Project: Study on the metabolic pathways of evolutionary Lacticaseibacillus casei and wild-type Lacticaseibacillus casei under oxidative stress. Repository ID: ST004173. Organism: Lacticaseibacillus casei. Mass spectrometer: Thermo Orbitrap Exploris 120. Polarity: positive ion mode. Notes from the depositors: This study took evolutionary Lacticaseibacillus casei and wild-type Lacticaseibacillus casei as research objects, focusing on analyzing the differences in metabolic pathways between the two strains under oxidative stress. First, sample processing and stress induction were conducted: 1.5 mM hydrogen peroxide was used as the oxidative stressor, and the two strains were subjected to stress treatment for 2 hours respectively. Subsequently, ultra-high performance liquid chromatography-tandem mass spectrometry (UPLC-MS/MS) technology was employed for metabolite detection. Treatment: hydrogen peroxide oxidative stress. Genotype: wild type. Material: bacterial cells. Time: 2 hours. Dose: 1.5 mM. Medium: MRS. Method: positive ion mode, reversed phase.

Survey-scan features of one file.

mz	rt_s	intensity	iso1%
565.752	184	5.8e6	56
304.187	184	4.7e6	-
157.097	184	3.9e6	-
575.263	184	3.9e6	43
360.687	184	3.7e6	34
533.251	184	3.6e6	39
499.234	184	3.0e6	47
530.294	184	2.4e6	-
604.292	184	2.0e6	-
337.150	184	1.8e6	-
695.343	184	1.3e7	75
195.113	184	1.0e7	10
260.161	184	8.0e6	-
499.257	184	5.5e6	55
832.401	184	4.8e6	68
598.320	184	4.4e6	-
435.242	184	3.1e6	51
545.257	184	3.0e6	41
767.370	184	2.9e6	79
468.233	184	2.8e6	52
330.202	184	2.3e6	-
529.299	184	2.0e6	-
903.920	184	2.0e6	65
777.363	184	1.9e6	-
496.744	184	1.9e6	-
527.283	184	7.4e6	29
432.696	184	6.5e6	39
785.361	184	5.6e6	94
253.118	184	4.2e6	-
788.375	184	3.9e6	92
611.279	184	2.9e6	-
318.202	184	2.8e6	-
587.781	184	2.1e6	-
592.264	184	1.9e6	-
418.693	184	1.9e6	-
214.629	185	6.4e6	20
615.311	185	6.4e6	32
256.851	185	5.7e6	-
555.297	185	4.0e6	-
600.300	185	3.9e6	-
441.720	185	3.4e6	-
507.254	185	3.1e6	58
656.812	185	2.8e6	-
462.720	185	2.6e6	-
466.241	185	2.5e6	-
423.200	185	2.5e6	-
342.172	185	2.2e6	-
404.203	185	2.2e6	-
498.736	185	1.9e6	-
384.772	185	1.8e6	-
837.414	185	1.8e6	-
318.166	185	1.4e7	15
472.241	185	6.2e6	48
584.305	185	5.1e6	-
501.268	185	4.5e6	24
441.235	185	3.7e6	24
203.139	185	3.0e6	-
352.150	185	2.9e6	-
561.289	185	2.9e6	-
542.773	185	2.7e6	-
212.134	185	2.7e6	-
258.170	185	2.6e6	-
546.751	185	2.4e6	82
717.343	185	2.3e6	-
309.823	185	2.2e6	39
228.134	185	2.0e6	-
235.670	185	1.9e6	-
398.203	185	1.9e6	-
749.360	185	1.8e6	81
367.150	185	1.3e7	19
519.241	185	4.8e6	27
294.145	185	4.1e6	-
345.145	185	2.8e6	-
730.337	185	2.6e6	-
373.245	185	1.9e6	-
280.129	186	1.1e7	11
348.177	186	7.1e6	-
346.198	186	6.7e6	-
490.228	186	4.3e6	47
515.246	186	4.1e6	37
543.277	186	3.3e6	-
339.664	186	2.9e6	40
381.693	186	2.7e6	-
678.321	186	2.3e6	59
399.236	186	2.3e6	-
774.697	186	2.2e6	122
419.210	186	2.0e6	-
845.382	186	1.9e6	84
635.805	186	1.2e7	62
485.359	186	1.1e7	31
585.783	186	5.9e6	70
745.848	186	4.1e6	82
808.397	186	3.8e6	94
855.386	186	2.7e6	47
625.294	186	2.4e6	67
731.324	186	2.2e6	-
84.929	186	1.8e6	-
246.181	186	1.8e6	-
696.660	186	5.2e6	130
411.727	186	3.5e6	43
